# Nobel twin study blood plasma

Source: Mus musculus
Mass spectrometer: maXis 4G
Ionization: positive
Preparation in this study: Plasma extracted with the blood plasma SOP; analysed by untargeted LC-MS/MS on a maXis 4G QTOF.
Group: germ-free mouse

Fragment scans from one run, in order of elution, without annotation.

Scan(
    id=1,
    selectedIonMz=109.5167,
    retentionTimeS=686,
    moz=[97.0101,88.0056,79.0000,80.9388,106.0150,98.0153,93.0041,79.0592,96.0082,75.9498,87.0030,82.9438,107.0206,98.9501,98.0001,86.8839],
    relInt=[100.0,38.6,31.4,23.6,22.6,20.4,17.0,13.5,12.8,10.8,10.6,8.8,7.1,6.9,6.1,2.7]
)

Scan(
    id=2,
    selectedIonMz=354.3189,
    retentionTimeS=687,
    moz=[331.3038,354.3190,313.2935,332.3046,349.3151,117.0726,131.0894,147.0812,113.0782,77.0070,75.0280,314.3007,99.0637,93.0390,230.1467,76.0272,79.0230,350.3209],
    relInt=[100.0,62.4,38.7,32.2,22.3,21.6,20.2,17.6,13.0,12.3,11.7,10.4,10.1,9.9,8.9,8.8,7.7,7.2]
)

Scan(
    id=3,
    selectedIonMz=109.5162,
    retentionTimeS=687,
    moz=[97.0094,88.0054,106.0165,98.0147,87.0057,80.9415,107.0173,98.9594,99.0016,96.0101,96.8667],
    relInt=[100.0,79.8,67.5,36.4,32.5,28.0,19.3,15.2,10.7,9.1,5.0]
)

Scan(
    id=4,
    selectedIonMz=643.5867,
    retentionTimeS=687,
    moz=[643.5902,121.0144,153.0015,137.0115,641.3118,171.0139,177.1156,85.0607,517.4246,184.0696,289.1806,641.2367,245.1385,123.0427,153.0878,255.1262,387.2369,601.5010],
    relInt=[100.0,53.2,40.3,33.5,24.6,20.0,17.2,16.3,14.1,12.9,12.9,12.9,12.6,12.3,12.3,12.0,12.0,12.0]
)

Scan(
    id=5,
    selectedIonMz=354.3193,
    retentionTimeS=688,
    moz=[331.3051,354.3174,75.0270,99.0626,314.2934,349.3159,313.2922,332.3052,295.2823,107.0526,113.0801,111.0636,93.0395,153.1010,97.0487,131.0891,315.2852,145.1080],
    relInt=[100.0,47.6,27.9,23.0,19.4,18.7,17.2,15.9,10.8,10.1,8.7,8.1,6.5,6.2,6.0,5.9,5.5,5.4]
)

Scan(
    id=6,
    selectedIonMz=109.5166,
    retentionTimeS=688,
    moz=[97.0106,88.0050,106.0154,98.0135,79.0023,80.9400,98.9514,89.0042,83.9975,91.0092,107.0106,96.0042],
    relInt=[100.0,80.3,36.4,26.4,16.6,14.3,7.9,7.6,7.2,6.2,4.8,4.1]
)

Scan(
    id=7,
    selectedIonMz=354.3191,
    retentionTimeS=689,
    moz=[331.3049,354.3210,332.3047,313.2934,131.0916,77.0054,117.0735,349.3182,314.2953,147.0839,75.0267,113.0794,101.0414,111.0634,333.3009,129.0775,97.1024,89.0425],
    relInt=[100.0,53.1,33.6,31.8,16.7,16.3,12.0,10.7,10.0,9.3,6.8,6.4,5.6,5.0,4.8,4.6,4.5,4.3]
)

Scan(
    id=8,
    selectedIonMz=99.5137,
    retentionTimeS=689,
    moz=[97.0105,98.0072,88.0056,89.0031,79.0019,87.0036,80.9410,89.0462],
    relInt=[100.0,38.5,30.6,18.5,8.9,8.3,3.1,2.3]
)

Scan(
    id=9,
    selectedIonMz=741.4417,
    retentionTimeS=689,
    moz=[741.4375,181.0824,257.2226,303.1755,647.7048,441.1307,299.0666,409.2572,696.4276,188.1006,129.0882,207.1066,344.9560,550.4480,180.0052,212.8818,80.9477,117.0902],
    relInt=[100.0,19.0,14.1,13.0,12.8,12.5,12.2,12.0,11.7,11.4,11.1,10.9,10.9,10.9,10.6,10.1,9.8,9.8]
)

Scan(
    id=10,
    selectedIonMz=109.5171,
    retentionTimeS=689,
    moz=[97.0109,88.0046,106.0154,79.0008,82.9397,77.9998,98.0177,87.0034,97.9997,82.9977,96.0071,90.9480],
    relInt=[100.0,67.1,67.1,45.5,22.2,14.1,14.1,13.2,13.2,11.8,11.8,6.5]
)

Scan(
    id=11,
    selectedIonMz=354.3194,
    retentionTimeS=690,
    moz=[331.3034,354.3209,313.2906,332.3057,131.0921,117.0742,77.0062,349.3126,95.0186,333.2988,113.0809,75.0292,101.0427,132.0902,314.2949,93.0386,350.3138,89.0423],
    relInt=[100.0,52.0,38.1,13.5,12.2,11.9,9.8,9.7,9.1,8.5,8.2,6.2,5.8,5.4,5.2,5.1,5.0,3.9]
)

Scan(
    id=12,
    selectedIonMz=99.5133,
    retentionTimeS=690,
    moz=[97.0107,88.0052,98.0063,89.0073,93.0020,79.0009,79.9996,83.9927],
    relInt=[100.0,48.4,28.4,24.2,14.5,10.8,10.8,5.0]
)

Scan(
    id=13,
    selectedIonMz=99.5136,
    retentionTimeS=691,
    moz=[97.0108,88.0073,88.0903,79.9981,98.0055,93.9981,92.9505,75.9355],
    relInt=[100.0,13.4,9.0,8.3,7.5,7.3,4.9,4.3]
)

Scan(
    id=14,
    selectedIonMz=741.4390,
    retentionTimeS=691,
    moz=[741.4451,133.0864,299.0685,477.1845,364.0239,378.7515,209.0768,232.0733,357.0880,492.0399,461.8864,225.0452,262.9067,701.3567,115.0768,124.0760,366.9786,709.9615],
    relInt=[100.0,23.4,11.0,9.6,9.4,9.4,7.4,7.1,7.1,7.1,6.9,6.7,6.7,6.7,6.6,6.6,6.6,6.6]
)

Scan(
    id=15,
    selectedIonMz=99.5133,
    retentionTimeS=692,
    moz=[88.0064,97.0100,98.0090,83.9968,91.0090,78.9990,83.0872,88.1067,88.0921],
    relInt=[100.0,77.7,55.7,16.7,8.2,7.0,6.2,4.3,2.5]
)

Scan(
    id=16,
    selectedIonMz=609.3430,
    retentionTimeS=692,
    moz=[609.3465,607.3411,123.0431,355.0821,109.0665,163.0717,284.9185,331.1491,293.1455,332.9536,399.1662,423.1359,559.8884,280.1656,546.2584,294.0731,393.2932,240.1310],
    relInt=[100.0,6.3,4.7,4.3,4.1,4.1,4.1,3.8,3.8,3.7,3.5,3.5,3.4,3.3,3.3,3.2,3.2,3.0]
)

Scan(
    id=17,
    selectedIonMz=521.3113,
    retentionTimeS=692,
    moz=[521.3077,341.1891,519.3918,281.1417,486.2549,224.0053,270.3160,436.3202,465.2149,243.1644,353.0833,326.8708,165.9806,319.1546,461.3894,267.1243,445.2274,183.0616],
    relInt=[100.0,21.1,20.0,17.6,13.8,13.2,13.2,13.0,13.0,12.4,12.4,11.6,11.4,11.1,11.1,10.8,10.8,10.3]
)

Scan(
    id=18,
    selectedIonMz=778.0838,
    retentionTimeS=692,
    moz=[693.9854,736.0353,239.1206,694.9852,632.5226,303.1562,249.1181,391.1092,776.4360,209.0072,546.4638,234.9476,447.1156,117.9603,175.0761,223.0990,101.0650,283.1222],
    relInt=[100.0,25.7,24.5,19.7,19.3,17.5,17.1,16.0,16.0,15.2,15.2,14.9,14.9,14.5,14.5,14.1,13.8,13.8]
)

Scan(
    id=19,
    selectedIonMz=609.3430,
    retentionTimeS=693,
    moz=[609.3449,607.3331,285.0122,237.1145,483.9417,133.9861,381.1850,376.0619,141.0525,459.3166,585.2781,262.0128,309.3731,408.8710,411.8801,393.3040,547.4640,408.8366],
    relInt=[100.0,4.6,4.3,3.2,2.9,2.8,2.7,2.6,2.3,2.3,2.3,2.2,2.2,2.2,2.2,2.2,2.1,2.0]
)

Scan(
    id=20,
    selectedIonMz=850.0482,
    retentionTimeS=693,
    moz=[807.9998,850.0397,809.0015,675.9859,133.0867,331.3022,243.9378,111.0464,216.9504,246.9371,173.0164,258.9170,397.2187,493.3005,523.9554,257.8803,271.2122,417.3081],
    relInt=[100.0,27.0,23.0,10.5,8.0,7.4,7.2,6.4,6.4,6.4,6.3,6.1,6.0,6.0,5.9,5.7,5.6,5.6]
)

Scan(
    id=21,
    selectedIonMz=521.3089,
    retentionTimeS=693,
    moz=[521.3116,519.4012,123.1156,400.2506,519.2548,80.9513,393.2974,409.8785,184.9733,501.2940,153.0179,184.8871,378.2581,197.0840,434.7412,89.0612,97.1046,388.2427],
    relInt=[100.0,21.1,14.3,13.6,12.1,11.4,11.4,10.7,10.2,10.2,9.9,9.9,9.9,9.7,9.7,9.4,9.4,9.2]
)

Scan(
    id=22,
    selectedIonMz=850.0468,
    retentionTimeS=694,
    moz=[808.0011,850.0449,809.0147,393.2981,571.0237,198.9686,199.1324,822.1317,543.9601,323.1532,719.5511,356.0596,359.9330,473.2320,299.0658,798.6639,123.0510,403.0717],
    relInt=[100.0,24.0,14.8,10.1,9.5,8.6,8.5,8.3,8.0,7.5,7.5,7.0,7.0,6.9,6.7,6.7,6.4,6.4]
)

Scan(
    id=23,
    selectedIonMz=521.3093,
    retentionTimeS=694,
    moz=[521.3134,216.9034,391.2530,166.0858,395.1636,519.3250,459.2793,117.0711,306.9978,364.9026,125.0639,127.0729,295.1488,464.3175,477.7319,393.3010,131.0726,157.0918],
    relInt=[100.0,10.3,10.3,8.9,8.7,8.3,7.3,7.2,7.2,7.0,6.8,6.8,6.8,6.8,6.8,6.4,6.2,6.2]
)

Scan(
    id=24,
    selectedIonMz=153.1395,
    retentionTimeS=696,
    moz=[153.1398,131.9535,111.0943,83.9307,84.9958,117.9595,125.1073,141.9591,118.9650,142.9651,134.0641,126.9682,115.9652,118.9475],
    relInt=[100.0,8.0,6.4,6.0,4.8,4.4,3.9,3.5,3.3,3.3,3.2,3.1,2.2,1.8]
)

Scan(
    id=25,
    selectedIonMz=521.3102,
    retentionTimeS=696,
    moz=[521.3043,177.0924,85.0648,269.1605,519.2374,123.0429,221.2259,177.7825,323.1561,441.1249,499.0155,265.1488,109.1021,353.1613,298.3582,476.8584,113.0625,259.1350],
    relInt=[100.0,26.6,15.7,15.1,15.1,14.8,14.5,13.9,13.6,13.0,13.0,12.4,12.1,12.1,11.2,11.2,10.9,10.9]
)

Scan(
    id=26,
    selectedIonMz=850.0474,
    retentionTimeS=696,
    moz=[807.9994,850.0460,808.9874,524.9000,563.9579,227.9248,299.9290,213.0471,248.9129,269.9586,249.9176,159.0057,221.0854,413.2000,485.2324,675.9738,492.3986,807.9093],
    relInt=[100.0,23.4,13.0,12.7,12.1,9.5,9.1,8.9,8.6,8.5,8.3,7.1,7.1,7.1,7.1,6.7,6.5,6.4]
)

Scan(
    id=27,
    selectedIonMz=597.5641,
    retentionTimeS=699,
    moz=[597.5616,595.3954,594.2939,179.1020,297.1322,235.1318,153.0062,595.2665,267.1141,193.0864,358.2672,595.3137,338.1667,461.7323,221.1326,282.2784,280.0812,426.3043],
    relInt=[100.0,13.9,12.9,12.3,11.1,9.7,9.3,9.1,8.7,8.5,8.5,8.5,8.1,8.1,7.9,7.9,7.7,7.7]
)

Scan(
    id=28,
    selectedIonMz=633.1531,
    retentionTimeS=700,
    moz=[633.1484,197.0786,188.1016,131.0771,299.0672,179.0024,80.0543,200.9740,239.1344,298.0789,407.1994,631.4434,224.0651,299.0870,616.3400,197.1221,372.1271,170.8617],
    relInt=[100.0,35.5,30.8,29.9,23.2,21.8,21.3,20.8,19.9,19.9,19.9,19.9,19.4,19.0,18.5,18.0,18.0,17.5]
)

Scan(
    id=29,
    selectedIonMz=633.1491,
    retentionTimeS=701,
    moz=[633.1489,631.4257,237.1153,631.2943,630.5033,219.0705,191.0679,352.3322,630.3318,80.0554,93.0710,385.1458,471.6983,137.0541,97.1022,351.0661,239.1267,431.0766],
    relInt=[100.0,40.7,26.1,24.8,24.3,21.2,20.3,20.3,19.9,18.6,18.6,18.6,18.6,17.7,17.3,17.3,16.8,16.8]
)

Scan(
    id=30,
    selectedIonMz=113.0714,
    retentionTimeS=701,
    moz=[98.0095,89.0027,107.0136,99.0072,101.0108,113.0710,106.0160,100.0058,90.0029,77.9404,81.9965,80.9982,94.0041,91.0001,102.0111,88.0065,110.0172,97.8822],
    relInt=[100.0,50.5,24.3,22.4,18.1,15.8,11.8,10.0,9.7,7.8,7.5,7.2,6.2,6.1,5.8,5.3,5.3,3.6]
)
